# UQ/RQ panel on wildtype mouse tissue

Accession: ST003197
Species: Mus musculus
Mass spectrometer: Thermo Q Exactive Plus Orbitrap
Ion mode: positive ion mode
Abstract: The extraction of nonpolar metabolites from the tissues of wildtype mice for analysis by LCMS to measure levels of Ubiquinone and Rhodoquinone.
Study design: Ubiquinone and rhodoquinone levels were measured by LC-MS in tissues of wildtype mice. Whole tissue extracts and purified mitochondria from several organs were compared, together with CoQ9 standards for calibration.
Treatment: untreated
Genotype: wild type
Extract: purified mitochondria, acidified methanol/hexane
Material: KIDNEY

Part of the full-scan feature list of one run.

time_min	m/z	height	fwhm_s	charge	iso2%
2.21	935.537	5.0e4	12	-	-
2.21	891.604	4.1e4	11	-	-
2.21	893.521	3.7e4	20	-	-
2.22	775.537	9.9e4	88	-	-
2.22	852.527	7.2e4	9	-	-
2.22	743.570	4.5e4	10	-	-
2.22	918.552	3.8e4	9	-	-
2.22	865.591	3.6e4	2	-	-
2.22	861.636	5.6e4	1	-	-
2.22	900.558	1.6e5	140	-	-
2.22	611.542	6.9e4	88	-	-
2.22	799.542	6.8e4	14	-	-
2.22	741.528	4.4e4	20	-	-
2.22	667.497	4.7e4	3	1	-
2.22	748.563	4.6e4	2	-	-
2.22	797.603	4.5e4	6	-	-
2.22	733.561	4.5e4	8	-	-
2.22	872.546	4.4e4	12	1	72
2.22	792.280	4.0e4	13	-	-
2.22	826.558	4.0e4	8	-	-
2.23	853.545	3.7e4	6	-	-
2.23	860.630	1.1e5	6	-	-
2.23	763.610	4.5e4	6	-	-
2.23	944.495	3.7e4	1	-	-
2.24	826.576	3.9e4	1	-	-
2.24	864.579	5.3e4	5	-	-
2.24	803.552	4.2e4	7	-	-
2.24	800.688	3.9e4	2	-	-
2.24	731.580	4.9e4	14	-	-
2.24	816.703	5.8e4	15	-	-
2.24	748.582	4.4e4	1	-	-
2.25	612.540	3.6e4	41	-	-
2.26	789.528	1.1e5	3	-	-
2.26	884.523	8.4e4	21	-	-
2.26	942.480	4.0e4	23	-	-
2.26	882.504	4.1e4	6	-	-
2.26	850.483	5.0e4	10	1	-
2.27	601.521	4.4e4	25	-	-
2.28	860.611	4.5e4	1	-	-
2.28	908.622	8.7e4	31	-	-
2.29	748.537	4.7e4	4	-	-
2.30	692.541	3.7e4	3	-	-
2.31	931.607	4.4e4	2	-	-
2.31	860.527	4.4e4	2	-	-
2.31	789.529	1.2e5	4	-	-
2.31	816.703	4.9e4	1	-	-
2.31	868.489	4.8e4	4	-	-
2.31	935.536	4.8e4	15	-	-
2.31	860.510	4.6e4	2	-	-
2.31	773.584	4.2e4	4	-	-
2.31	944.488	3.9e4	13	-	-
2.32	789.552	9.6e4	1	-	-
2.32	949.515	4.0e4	48	-	-
2.33	852.529	5.7e4	2	-	-
2.33	903.583	5.5e4	43	-	-
2.34	850.504	4.6e4	1	-	-
2.34	866.448	3.7e4	4	-	-
2.34	868.473	4.3e4	1	-	-
2.35	858.529	7.3e4	18	-	-
2.35	850.491	4.8e4	3	-	-
2.35	773.572	3.9e4	2	-	-
2.36	799.553	4.7e4	1	-	-
2.36	816.702	4.5e4	1	-	-
2.36	797.594	3.8e4	1	-	-
2.36	809.584	1.5e5	1	-	-
2.36	868.497	4.2e4	1	-	-
2.36	864.578	4.8e4	6	-	-
2.36	914.586	3.9e4	19	-	-
2.37	809.603	1.5e5	2	-	-
2.37	926.532	4.9e4	28	-	-
2.37	762.605	1.6e5	7	-	-
2.37	854.581	4.5e4	5	-	-
2.38	878.620	4.3e4	3	-	-
2.38	860.526	4.2e4	1	-	-
2.38	816.726	5.8e4	9	-	-
2.38	852.516	5.7e4	1	-	-
2.39	763.590	4.0e4	2	-	-
2.39	882.502	4.1e4	3	-	-
2.39	860.618	3.8e4	5	-	-
2.40	894.541	4.0e4	4	-	-
2.40	862.615	3.5e4	3	-	-
2.40	789.552	1.0e5	1	-	-
2.42	927.531	4.7e4	20	-	-
2.42	949.515	4.0e4	16	-	-
2.42	733.558	3.7e4	1	-	-
2.42	765.546	1.1e5	4	-	-
2.43	908.619	6.9e4	1	-	-
2.43	891.604	4.2e4	15	-	-
2.43	931.604	4.2e4	4	1	-
2.44	882.477	4.7e4	4	-	-
2.44	802.565	4.0e4	11	-	-
2.44	789.529	1.2e5	14	-	-
2.45	864.578	4.1e4	2	-	-
2.45	763.611	3.7e4	3	-	-
2.45	773.582	4.0e4	1	-	-
2.45	959.542	3.6e4	2	-	-
2.46	878.588	3.9e4	1	-	-
2.47	894.545	4.2e4	5	-	-
2.47	816.726	4.8e4	2	-	-
2.47	864.596	4.1e4	2	-	-
2.47	802.559	3.7e4	1	-	-
2.48	862.633	1.5e5	5	-	-
2.48	860.526	4.4e4	6	-	-
2.48	850.507	4.0e4	2	-	-
2.48	773.571	4.2e4	5	-	-
2.49	863.630	7.2e4	3	-	-
2.49	748.535	4.6e4	1	-	-
2.49	844.636	3.8e4	2	-	-
2.49	884.585	5.4e4	3	-	-
2.49	864.604	3.9e4	2	-	-
2.50	765.565	8.6e4	1	-	-
2.50	765.546	9.6e4	5	-	-
2.50	868.498	3.9e4	1	-	-
2.50	878.597	3.7e4	1	1	-
2.50	731.583	3.7e4	2	-	-
2.50	741.523	3.6e4	1	-	-
2.51	885.547	6.5e4	3	-	-
2.51	944.491	3.6e4	7	-	-
2.52	763.611	4.0e4	5	-	-
2.52	773.583	3.6e4	1	-	-
2.52	864.586	3.9e4	2	-	-
2.52	931.605	4.6e4	7	-	-
2.53	863.607	4.9e4	1	-	-
2.53	950.541	4.0e4	63	-	-
2.53	860.527	4.2e4	1	1	-
2.54	852.531	5.5e4	10	-	-
2.55	884.529	6.6e4	1	-	-
2.56	860.519	3.7e4	1	-	-
2.57	860.523	4.2e4	5	-	-
2.57	800.673	4.1e4	3	-	-
2.58	763.612	4.4e4	4	-	-
2.59	858.560	6.3e4	3	-	-
2.59	862.616	3.8e4	1	-	-
2.59	852.529	5.7e4	2	-	-
2.59	927.533	5.1e4	9	-	-
2.60	850.492	4.5e4	12	-	-
2.61	864.588	3.7e4	2	-	-
2.61	903.576	4.8e4	1	-	-
2.61	765.566	1.0e5	4	-	-
2.61	891.588	4.0e4	2	-	-
2.61	882.504	4.0e4	8	-	-
2.62	852.540	5.9e4	2	-	-
2.62	878.573	4.8e4	5	-	-
2.62	600.512	4.5e4	24	-	-
2.62	868.496	3.8e4	3	-	-
2.62	860.530	3.7e4	2	-	-
2.63	802.558	4.4e4	3	-	-
2.64	824.600	3.9e4	2	-	-
2.64	853.552	3.6e4	9	-	-
2.64	852.527	5.0e4	1	-	-
2.65	927.526	3.9e4	1	-	-
2.65	743.568	3.8e4	4	-	-
2.65	882.506	3.7e4	2	-	-
2.65	935.538	4.9e4	7	-	-
2.65	870.571	3.7e4	1	-	-
2.65	841.583	1.0e5	9	-	-
2.65	872.546	5.8e4	9	-	-
2.65	878.564	5.1e4	2	-	-
2.65	862.643	5.3e4	5	-	-
2.65	826.565	4.8e4	7	-	-
2.66	765.569	1.3e5	1	-	-
2.66	742.568	8.7e4	34	-	-
2.66	773.578	6.5e4	17	-	-
2.66	823.633	5.1e4	6	-	-
2.66	824.623	4.4e4	4	-	-
2.66	721.572	3.6e4	6	-	-
2.66	748.598	6.0e4	5	-	-
2.66	792.283	4.0e4	8	-	-
2.66	842.604	1.4e5	6	1	-
2.66	800.686	5.0e4	10	1	-
2.66	731.578	4.2e4	23	-	-
2.66	845.539	3.7e4	2	-	-
2.66	797.608	4.6e4	9	-	-
2.67	620.513	5.7e4	3	-	-
2.67	864.576	4.5e4	16	-	-
2.67	600.513	3.9e4	2	-	-
2.67	944.509	3.9e4	3	-	-
2.67	895.552	3.6e4	2	-	-
2.67	896.531	3.6e4	2	-	-
2.67	860.639	6.1e4	7	-	-
2.67	861.605	3.7e4	5	-	-
2.67	802.548	6.1e4	3	1	-
2.67	918.553	3.7e4	12	-	-
2.67	789.552	1.1e5	5	-	-
2.67	743.577	3.8e4	2	-	-
2.67	797.601	3.8e4	4	-	-
2.68	877.554	7.0e4	108	-	-
2.68	858.577	1.2e5	7	-	-
2.68	870.552	3.9e4	2	1	-
2.68	891.579	3.7e4	2	-	-
2.68	844.522	3.6e4	4	-	-
2.68	927.750	8.7e4	46	-	-
2.68	862.641	6.6e4	3	-	-
2.68	854.582	6.0e4	16	-	-
2.68	823.635	5.2e4	2	-	-
2.68	733.561	4.8e4	22	-	-
2.68	741.530	4.6e4	17	-	-
2.68	833.241	4.2e4	23	-	-
2.68	852.534	6.0e4	3	-	-
2.69	922.722	4.9e4	6	-	-
2.69	942.490	4.9e4	6	-	-
2.69	799.539	5.4e4	34	-	-
2.69	882.585	3.8e4	5	-	-
2.69	884.518	7.0e4	11	-	-
2.69	797.613	3.8e4	1	-	-
2.69	876.554	1.3e5	131	-	-
2.69	893.524	3.6e4	14	-	-
2.69	873.556	3.5e4	8	-	-
2.70	944.490	4.2e4	1	-	-
2.70	918.562	4.0e4	1	-	-
2.70	949.513	3.8e4	7	-	-
2.70	935.534	5.2e4	7	-	-
2.70	850.497	4.4e4	1	-	-
2.70	891.599	4.1e4	1	-	-
2.71	850.515	4.4e4	1	-	-
2.71	868.516	3.9e4	1	-	-
2.71	942.483	3.8e4	10	-	-
2.72	891.601	4.2e4	4	-	-
2.73	824.629	3.7e4	1	-	-
2.73	884.531	7.5e4	2	-	-
2.74	908.624	6.9e4	9	-	-
2.74	895.552	3.6e4	6	-	-
2.74	854.580	5.3e4	2	-	-
2.74	852.528	4.7e4	1	-	-
2.76	882.503	4.2e4	20	-	-
2.76	850.506	4.3e4	4	1	-
2.77	927.532	4.5e4	3	-	-
2.77	878.581	4.2e4	2	-	-
2.77	950.543	4.0e4	15	1	-
2.77	908.599	6.7e4	4	-	-
2.78	624.506	8.2e4	137	-	-
2.79	884.525	7.5e4	42	-	-
2.79	870.565	3.6e4	4	-	-
2.79	908.625	7.3e4	2	-	-
2.81	826.569	4.0e4	6	1	-
2.81	922.559	4.2e4	3	-	-
2.82	864.577	4.6e4	5	-	-
2.82	789.529	1.2e5	10	-	-
2.83	850.498	5.0e4	2	-	-
2.83	852.551	4.9e4	1	-	-
2.83	908.600	5.9e4	1	-	-
2.83	860.523	4.2e4	6	-	-
2.83	858.531	7.0e4	6	-	-
2.83	908.625	6.3e4	1	-	-
2.83	927.530	5.0e4	6	-	-
2.83	914.587	3.5e4	3	-	-
2.83	891.599	3.8e4	3	-	-
2.85	868.526	3.6e4	1	1	-
2.85	773.571	4.4e4	1	-	-
2.85	891.598	4.0e4	2	-	-
2.85	845.533	3.7e4	3	-	-
2.86	878.573	4.4e4	3	-	-
2.86	896.554	3.5e4	2	-	-
2.87	854.583	5.9e4	9	-	-
2.87	927.539	4.2e4	1	-	-
2.87	943.489	4.0e4	2	-	-
2.89	908.601	6.1e4	2	-	-
2.89	878.568	5.2e4	26	-	-
2.89	748.582	4.5e4	2	-	-
2.89	860.641	5.3e4	11	-	-
2.89	743.567	3.5e4	32	-	-
2.89	863.568	6.1e4	82	-	-
2.89	886.541	6.0e4	73	-	-
2.89	773.580	5.5e4	3	-	-
2.89	922.543	5.2e4	5	-	-
2.89	896.564	4.1e4	1	-	-
2.90	824.628	4.0e4	1	-	-
2.90	942.483	3.5e4	4	-	-
2.90	844.507	5.1e4	3	-	-
2.90	733.559	3.9e4	12	-	-
2.90	891.589	3.6e4	1	-	-
2.90	765.564	8.9e4	13	-	-
2.90	896.534	4.0e4	3	-	-
2.91	800.686	4.8e4	15	-	-
2.91	672.533	4.2e4	5	1	-
2.91	789.552	1.1e5	2	-	-
2.91	763.611	6.3e4	64	-	-
2.91	878.575	4.7e4	2	-	-
2.91	870.563	3.9e4	5	-	-
2.91	860.530	3.6e4	3	-	-
2.91	721.584	5.5e4	8	-	-
2.91	733.563	4.9e4	5	-	-
2.91	806.254	4.6e4	1	1	-
2.92	854.573	5.6e4	3	-	-
2.92	600.506	4.3e4	1	-	-
2.92	843.615	5.5e4	7	-	-
2.92	826.565	4.8e4	5	-	-
2.92	824.612	3.7e4	1	-	-
2.92	924.541	3.6e4	6	-	-
2.92	802.557	4.4e4	20	-	-
2.92	875.741	3.7e4	1	-	-
2.92	671.533	6.5e4	4	-	-
2.92	935.544	4.8e4	2	-	-
2.92	927.523	4.5e4	2	-	-
2.92	858.574	9.5e4	4	-	-
2.92	852.536	5.2e4	7	-	-
2.92	844.521	5.0e4	1	-	-
2.93	748.601	4.9e4	1	-	-
2.93	850.514	4.2e4	2	-	-
2.93	823.637	4.2e4	6	-	-
2.93	844.505	5.1e4	2	-	-
2.93	881.608	5.6e4	61	-	-
2.94	949.514	3.8e4	13	-	-
2.94	759.220	1.5e5	217	-	-
2.94	797.608	4.2e4	6	-	-
2.95	858.564	7.6e4	1	-	-
2.95	908.602	5.8e4	1	-	-
2.95	864.573	4.3e4	19	1	-
2.95	908.629	5.8e4	4	-	-
2.95	926.540	5.4e4	77	-	-
2.96	845.535	4.3e4	4	-	-
2.96	721.588	4.9e4	21	-	-
2.96	826.557	4.8e4	4	-	-
2.96	854.585	4.7e4	2	-	-
2.96	858.557	6.0e4	1	-	-
2.96	870.551	3.9e4	1	-	-
2.98	850.503	4.1e4	2	-	-
2.98	845.548	3.9e4	1	-	-
2.98	908.602	6.4e4	1	-	-
2.98	860.617	3.8e4	2	-	-
2.98	773.576	5.1e4	20	-	-
2.98	943.487	3.6e4	23	-	-
2.98	844.508	4.0e4	1	-	-
2.99	852.544	4.8e4	7	-	-
3.00	698.557	4.8e4	12	-	-
3.00	931.583	3.8e4	4	-	-
3.00	868.530	4.0e4	51	-	-
3.01	850.511	5.1e4	8	-	-
3.01	826.573	3.7e4	10	-	-
3.02	733.556	3.5e4	7	-	-
3.03	742.574	5.4e4	35	-	-
3.03	748.581	4.4e4	11	-	-
3.04	942.490	3.5e4	13	-	-
3.05	931.602	3.8e4	6	-	-
3.07	870.564	3.7e4	7	-	-
3.08	845.541	3.9e4	15	-	-
3.08	950.545	3.7e4	51	-	-
3.10	935.536	4.0e4	48	-	-
3.13	823.629	3.7e4	12	-	-
3.17	918.554	3.5e4	15	-	-
3.19	927.535	4.6e4	56	-	-
3.21	874.542	4.2e4	13	-	-
3.22	908.603	5.9e4	34	-	-
3.22	860.507	4.1e4	4	-	-
3.27	854.582	5.7e4	8	-	-
3.30	914.581	3.6e4	21	-	-
3.33	874.534	4.3e4	49	-	-
3.34	852.552	4.9e4	11	-	-
3.34	845.545	4.4e4	18	-	-
3.34	748.583	3.8e4	4	-	-
3.35	864.569	4.1e4	39	-	-
3.35	845.536	4.0e4	6	-	-
3.37	850.522	5.4e4	16	-	-
3.38	891.576	4.4e4	12	-	-
3.38	943.491	3.8e4	33	-	-
3.41	894.545	8.1e4	61	-	-
3.46	764.611	8.6e4	4	-	-
3.47	833.244	4.5e4	56	-	-
3.49	773.577	4.1e4	14	-	-
3.51	800.687	4.6e4	41	-	-
3.53	927.762	5.1e4	4	-	-
3.55	941.487	3.9e4	21	-	-
3.55	914.574	3.6e4	26	-	-
3.56	861.540	3.8e4	15	-	-
3.57	748.599	4.2e4	4	-	-
3.58	890.571	8.9e4	4	1	-
3.58	850.513	6.0e4	14	-	-
3.58	775.535	4.0e4	12	-	-
3.59	922.542	6.7e4	59	-	-
3.59	903.582	5.5e4	67	-	-
3.63	927.740	5.3e4	9	-	-
3.66	923.553	4.6e4	57	-	-
3.67	895.552	5.3e4	61	1	-
3.69	860.528	5.0e4	35	-	-
3.70	861.521	3.7e4	7	-	-
3.72	882.504	4.2e4	49	-	-
3.73	870.566	4.2e4	42	-	-
3.74	883.516	9.1e4	94	-	-
3.78	858.532	8.6e4	53	-	-
3.80	890.584	9.1e4	16	-	-
3.80	601.521	5.0e4	77	-	-
3.81	896.537	3.7e4	8	-	-
3.82	722.564	4.6e4	5	-	-
3.82	898.543	3.6e4	18	-	-
3.83	908.605	6.0e4	16	-	-
3.85	789.531	1.4e5	59	-	-
3.85	901.560	9.4e4	137	-	-
3.85	700.577	8.2e4	7	-	-
3.85	682.565	5.1e4	11	-	-
3.85	852.544	4.7e4	50	-	-
3.85	827.558	4.1e4	20	-	-
3.86	885.544	8.5e4	91	-	-
3.86	605.545	7.9e4	126	-	-
3.86	845.539	5.4e4	27	-	-
3.87	878.570	5.2e4	45	-	-
3.89	884.529	9.2e4	32	-	-
3.89	859.533	9.2e4	107	-	-
3.89	826.564	5.5e4	46	-	-
3.89	802.555	5.0e4	9	-	-
3.89	881.589	4.6e4	5	-	-
